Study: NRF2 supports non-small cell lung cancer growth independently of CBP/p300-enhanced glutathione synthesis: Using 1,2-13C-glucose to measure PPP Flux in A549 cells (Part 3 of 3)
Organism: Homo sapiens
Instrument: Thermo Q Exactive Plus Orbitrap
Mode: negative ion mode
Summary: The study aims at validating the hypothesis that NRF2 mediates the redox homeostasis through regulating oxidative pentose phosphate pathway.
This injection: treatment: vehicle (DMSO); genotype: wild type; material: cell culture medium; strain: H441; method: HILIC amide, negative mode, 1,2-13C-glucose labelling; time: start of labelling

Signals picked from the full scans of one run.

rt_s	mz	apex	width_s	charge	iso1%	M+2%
170	134.063	2.1e5	2	-	-	-
170	309.033	1.6e5	2	-	-	-
170	220.045	1.3e5	2	-	-	-
170	217.070	1.2e5	2	-	-	-
171	117.927	5.8e5	18	-	-	-
172	129.029	2.2e5	12	-	-	-
172	86.023	1.3e5	11	-	-	-
173	127.000	1.2e6	3	-	-	-
173	89.023	9.1e5	2	-	-	-
174	99.019	8.9e4	15	-	-	-
174	91.029	5.5e5	2	-	-	-
174	144.029	2.3e5	14	-	-	-
174	248.952	8.4e4	11	-	-	-
174	148.905	8.0e4	6	-	-	-
175	99.007	1.2e5	17	-	-	-
175	95.979	7.4e4	4	-	-	-
175	125.899	1.4e5	6	-	-	-
175	91.029	5.8e5	2	-	-	-
175	249.096	1.6e5	2	-	-	-
175	117.927	6.4e5	5	-	-	-
176	121.029	3.5e5	2	-	-	-
176	281.099	1.9e5	2	-	-	-
176	215.128	1.1e5	3	-	-	-
176	115.039	5.1e5	11	-	-	-
177	218.103	5.6e5	2	1	10	-
177	116.933	2.3e5	4	-	-	-
177	119.016	1.3e6	5	-	-	-
177	125.899	1.2e5	3	-	-	-
177	298.060	8.9e4	28	-	-	-
177	183.015	2.6e5	3	-	-	-
177	249.100	2.5e5	5	-	-	-
177	145.050	1.9e5	5	-	-	-
177	128.009	8.6e4	19	-	-	-
178	190.883	1.2e5	75	-	-	-
178	117.927	7.1e5	2	-	-	-
178	289.102	9.8e5	2	1	16	5
178	333.091	3.3e5	2	1	26	-
178	116.932	2.2e5	2	-	-	-
178	123.901	4.4e5	7	-	-	-
178	328.071	1.1e5	26	-	-	-
179	135.970	6.3e5	2	-	-	-
180	307.112	1.9e5	3	-	-	-
180	174.001	1.0e5	5	-	-	-
180	247.013	9.5e4	10	-	-	-
180	116.933	2.8e5	4	-	-	-
180	129.018	7.4e4	2	-	-	-
180	248.846	2.5e5	4	-	-	-
180	201.037	7.8e4	6	-	-	-
181	90.026	3.0e5	10	-	-	-
181	188.971	1.4e5	13	-	-	-
181	91.029	6.5e5	13	1	8	-
181	117.927	8.1e5	3	-	-	-
181	134.046	2.8e5	29	-	-	-
181	125.899	1.9e5	5	-	-	-
181	116.971	9.1e4	4	-	-	-
181	145.086	8.1e4	7	-	-	-
182	159.058	6.5e5	2	-	-	-
182	135.970	6.5e5	10	-	-	-
182	129.091	2.9e5	28	-	-	-
182	141.021	7.7e4	5	-	-	-
182	171.027	2.5e5	11	-	-	-
182	116.931	1.9e5	2	-	-	-
182	114.064	8.7e4	2	-	-	-
182	249.100	2.6e5	4	-	-	-
182	262.989	1.0e5	9	-	-	-
182	141.070	7.4e4	8	-	-	-
182	110.035	1.6e5	41	-	-	-
182	171.946	1.4e5	9	-	-	-
183	116.024	1.9e5	26	-	-	-
184	142.019	4.3e5	18	-	-	-
184	125.899	1.8e5	2	-	-	-
184	144.066	1.2e5	3	-	-	-
184	116.971	1.2e5	3	-	-	-
185	95.980	7.7e4	13	-	-	-
185	116.933	2.1e5	4	-	-	-
185	217.011	1.7e5	9	-	-	-
186	125.899	1.7e5	4	-	-	-
186	243.062	1.5e5	3	-	-	-
186	102.018	9.2e4	2	-	-	-
186	341.084	7.3e4	5	-	-	-
186	134.046	2.7e5	4	-	-	-
186	196.903	1.4e5	34	-	-	-
186	88.003	1.8e5	3	-	-	-
186	239.201	9.4e4	3	-	-	-
187	121.029	4.2e5	2	-	-	-
187	142.974	1.5e5	31	-	-	-
187	136.891	1.1e5	13	-	-	-
187	292.891	7.8e4	8	-	-	-
187	141.022	7.7e4	8	-	-	-
187	115.039	4.8e5	14	-	-	-
187	114.018	1.2e5	11	-	-	-
187	130.086	5.6e5	1	-	-	-
187	201.113	1.5e5	2	-	-	-
187	151.060	1.2e5	3	-	-	-
187	125.034	7.2e4	6	-	-	-
187	119.016	1.4e6	6	-	-	-
187	127.000	1.4e6	3	-	-	-
187	117.927	9.7e5	7	-	-	-
187	248.846	2.5e5	8	-	-	-
187	192.883	1.3e5	37	-	-	-
187	140.962	8.0e4	8	-	-	-
188	139.025	1.5e5	2	-	-	-
188	216.030	1.2e5	3	-	-	-
188	165.074	1.1e5	5	-	-	-
188	146.045	8.6e4	2	-	-	-
188	128.034	2.1e5	3	-	-	-
188	116.971	8.9e4	2	-	-	-
188	171.065	4.5e5	2	-	-	-
189	164.071	1.1e6	6	-	-	-
189	161.913	1.1e5	6	-	-	-
189	200.023	9.4e4	24	-	-	-
189	283.078	7.3e4	3	-	-	-
189	187.097	1.9e5	3	-	-	-
189	125.899	1.3e5	2	-	-	-
189	200.986	1.2e5	2	-	-	-
189	96.969	1.0e5	6	-	-	-
189	116.971	1.0e5	6	-	-	-
189	268.130	7.5e4	2	-	-	-
189	127.025	1.1e5	3	-	-	-
189	141.010	7.4e4	6	-	-	-
190	302.055	1.6e5	68	-	-	-
190	147.011	1.3e5	9	-	-	-
191	141.070	7.2e4	3	-	-	-
191	173.045	1.3e5	3	-	-	-
191	200.056	1.2e5	3	-	-	-
191	125.899	1.1e5	1	-	-	-
191	212.090	2.5e5	4	-	-	-
192	112.954	2.9e5	52	-	-	-
192	354.086	9.8e4	16	-	-	-
192	91.029	6.1e5	4	1	8	-
192	193.014	7.4e4	4	-	-	-
192	180.087	7.2e4	8	-	-	-
193	87.019	1.0e5	8	-	-	-
193	141.070	7.5e4	4	-	-	-
193	249.100	2.2e5	8	-	-	-
193	125.899	1.6e5	3	-	-	-
193	128.034	6.6e5	1	-	-	-
193	116.933	2.6e5	5	-	-	-
194	192.911	1.7e5	30	-	-	-
194	404.078	2.2e5	3	-	-	-
194	128.034	1.4e6	2	1	4	-
194	117.927	9.4e5	1	-	-	-
194	91.029	5.6e5	1	-	-	-
194	121.040	3.2e5	5	-	-	-
194	302.001	8.6e4	2	-	-	-
194	201.534	1.8e5	3	-	-	-
195	248.846	2.1e5	10	-	-	-
195	125.899	1.9e5	2	-	-	-
195	61.019	1.8e5	3	-	-	-
195	288.077	1.4e5	6	-	-	-
195	95.951	3.2e5	49	-	-	-
195	216.036	1.4e5	6	-	-	-
195	116.971	7.9e4	3	-	-	-
196	117.927	9.6e5	3	-	-	-
196	121.040	3.0e5	2	-	-	-
196	143.034	1.0e5	7	-	-	-
196	116.933	2.4e5	4	-	-	-
196	125.899	1.9e5	2	-	-	-
196	217.029	5.7e5	6	-	-	-
196	179.055	4.9e5	6	1	7	-
196	117.018	3.6e5	5	-	-	-
196	99.924	1.1e5	25	-	-	-
196	141.070	8.4e4	3	-	-	-
197	123.901	5.5e5	16	-	-	-
197	161.045	1.2e5	9	-	-	-
197	95.979	7.6e4	11	-	-	-
197	127.000	1.3e6	3	-	-	-
197	131.034	7.2e5	3	-	-	-
197	113.023	2.1e5	7	-	-	-
197	237.950	1.5e5	37	-	-	-
197	125.899	1.9e5	3	-	-	-
198	125.042	2.9e5	23	-	-	-
198	127.000	1.2e6	2	-	-	-
198	121.040	3.6e5	2	-	-	-
198	360.977	8.9e4	7	-	-	-
198	200.986	9.8e4	2	-	-	-
199	117.927	9.0e5	3	-	-	-
199	171.065	4.0e5	6	1	11	-
199	91.029	6.6e5	7	1	6	-
199	103.002	1.1e5	5	-	-	-
199	141.070	8.2e4	3	-	-	-
200	130.956	1.6e5	16	-	-	-
200	249.096	1.2e5	2	-	-	-
200	116.971	7.9e4	5	-	-	-
200	117.927	9.4e5	3	-	-	-
200	216.900	8.1e4	9	-	-	-
200	102.055	7.1e4	29	-	-	-
201	154.946	4.7e5	24	-	-	-
201	125.899	2.0e5	2	-	-	-
201	224.027	1.3e5	5	2	43	-
201	141.010	9.6e4	6	-	-	-
202	121.040	6.4e5	3	-	-	-
202	292.891	8.3e4	6	-	-	-
202	173.117	7.9e4	5	-	-	-
202	137.035	2.3e5	18	-	-	-
202	170.990	1.2e5	2	-	-	-
202	203.990	1.2e5	17	-	-	-
202	124.983	1.0e5	20	-	-	-
202	449.063	7.5e4	10	-	-	-
202	125.899	2.6e5	2	-	-	-
